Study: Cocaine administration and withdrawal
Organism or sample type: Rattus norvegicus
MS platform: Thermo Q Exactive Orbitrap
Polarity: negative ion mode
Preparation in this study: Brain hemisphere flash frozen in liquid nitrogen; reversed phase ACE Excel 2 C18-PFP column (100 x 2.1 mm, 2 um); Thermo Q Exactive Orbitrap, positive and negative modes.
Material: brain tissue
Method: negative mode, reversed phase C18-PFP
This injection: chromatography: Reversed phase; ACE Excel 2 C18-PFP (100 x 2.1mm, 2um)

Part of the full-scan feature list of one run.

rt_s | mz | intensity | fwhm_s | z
369 | 807.9 | 2.6e4 | 5 | -
369 | 836.4 | 2.6e4 | 14 | -
369 | 584.1 | 2.2e4 | 3 | -
369 | 443.5 | 2.1e4 | 3 | -
369 | 790.6 | 1.4e4 | 4 | -
369 | 796.7 | 1.4e4 | 3 | -
369 | 865.2 | 1.4e4 | 8 | -
369 | 984.1 | 1.4e4 | 9 | -
369 | 827.6 | 1.4e4 | 6 | -
369 | 396.4 | 1.2e4 | 6 | -
369 | 926.3 | 1.2e4 | 3 | -
369 | 921.0 | 1.2e4 | 6 | -
369 | 987.0 | 1.1e4 | 5 | -
369 | 635.7 | 1.1e4 | 9 | -
369 | 774.6 | 1.0e4 | 2 | -
369 | 604.8 | 1.0e4 | 3 | -
369 | 805.7 | 8.9e3 | 6 | -
369 | 617.0 | 7.5e3 | 6 | -
369 | 123.0 | 5.9e3 | 7 | -
369 | 957.2 | 3.2e4 | 7 | -
369 | 372.7 | 2.4e4 | 3 | -
369 | 570.2 | 1.8e4 | 3 | 1
369 | 953.8 | 1.4e4 | 3 | -
369 | 730.7 | 1.0e4 | 6 | -
369 | 798.8 | 9.4e3 | 2 | -
369 | 880.5 | 9.3e3 | 5 | -
369 | 374.1 | 9.2e3 | 3 | -
369 | 997.7 | 8.1e3 | 8 | -
370 | 848.4 | 4.6e4 | 12 | 1
370 | 850.4 | 3.9e4 | 9 | 1
370 | 902.3 | 3.7e4 | 13 | 1
370 | 465.4 | 1.7e4 | 3 | -
370 | 328.7 | 1.7e4 | 4 | -
370 | 908.9 | 1.5e4 | 7 | -
370 | 692.5 | 1.5e4 | 5 | -
370 | 563.6 | 1.3e4 | 6 | 1
370 | 883.5 | 1.3e4 | 7 | -
370 | 967.8 | 1.3e4 | 4 | -
370 | 637.5 | 1.1e4 | 4 | -
370 | 933.5 | 9.7e3 | 3 | 1
370 | 716.3 | 7.7e3 | 5 | -
370 | 406.6 | 7.1e3 | 3 | -
370 | 701.7 | 7.0e3 | 4 | -
370 | 389.3 | 6.6e3 | 9 | -
370 | 606.0 | 6.6e3 | 4 | -
370 | 862.3 | 5.3e4 | 14 | -
370 | 860.4 | 4.4e4 | 12 | -
370 | 846.2 | 3.3e4 | 2 | -
370 | 898.1 | 2.2e4 | 10 | -
370 | 925.5 | 1.7e4 | 6 | -
370 | 941.0 | 1.5e4 | 8 | -
370 | 719.6 | 1.5e4 | 4 | -
370 | 466.5 | 1.1e4 | 2 | -
370 | 690.6 | 9.8e3 | 4 | -
370 | 522.2 | 8.9e3 | 11 | -
370 | 804.7 | 7.3e3 | 4 | -
370 | 617.6 | 6.5e3 | 6 | -
370 | 733.6 | 6.2e3 | 8 | -
371 | 877.3 | 5.3e4 | 11 | -
371 | 896.1 | 3.8e4 | 11 | -
371 | 758.5 | 3.7e4 | 4 | -
371 | 319.3 | 3.0e4 | 2 | 1
371 | 910.1 | 2.1e4 | 7 | -
371 | 926.7 | 1.6e4 | 2 | -
371 | 856.3 | 1.5e4 | 8 | -
371 | 913.2 | 1.5e4 | 8 | -
371 | 943.1 | 1.4e4 | 5 | -
371 | 868.7 | 1.4e4 | 3 | -
371 | 729.9 | 1.4e4 | 2 | -
371 | 946.9 | 1.3e4 | 3 | -
371 | 922.3 | 1.2e4 | 6 | -
371 | 689.6 | 1.1e4 | 4 | -
371 | 675.7 | 1.1e4 | 5 | -
371 | 391.3 | 1.0e4 | 4 | -
371 | 368.2 | 9.7e3 | 4 | -
371 | 716.8 | 9.2e3 | 8 | -
371 | 382.6 | 8.6e3 | 3 | -
371 | 312.5 | 8.3e3 | 2 | -
371 | 734.6 | 8.2e3 | 3 | -
371 | 462.7 | 8.0e3 | 2 | -
371 | 676.6 | 7.9e3 | 6 | -
371 | 668.8 | 7.6e3 | 3 | -
371 | 792.6 | 7.4e3 | 6 | -
371 | 907.9 | 6.7e3 | 3 | -
371 | 578.0 | 6.0e3 | 5 | -
371 | 562.6 | 3.2e4 | 5 | -
371 | 891.2 | 3.2e4 | 8 | -
371 | 553.5 | 3.1e4 | 3 | 1
371 | 369.4 | 3.0e4 | 2 | 1
371 | 981.0 | 2.1e4 | 7 | -
371 | 885.2 | 2.0e4 | 6 | -
371 | 944.4 | 1.7e4 | 4 | -
371 | 416.6 | 1.7e4 | 4 | -
371 | 343.3 | 1.6e4 | 2 | -
371 | 823.6 | 1.6e4 | 6 | -
371 | 829.6 | 1.5e4 | 5 | -
371 | 731.7 | 1.3e4 | 2 | -
371 | 674.7 | 1.3e4 | 7 | -
371 | 855.7 | 1.2e4 | 3 | -
371 | 994.7 | 1.2e4 | 10 | -
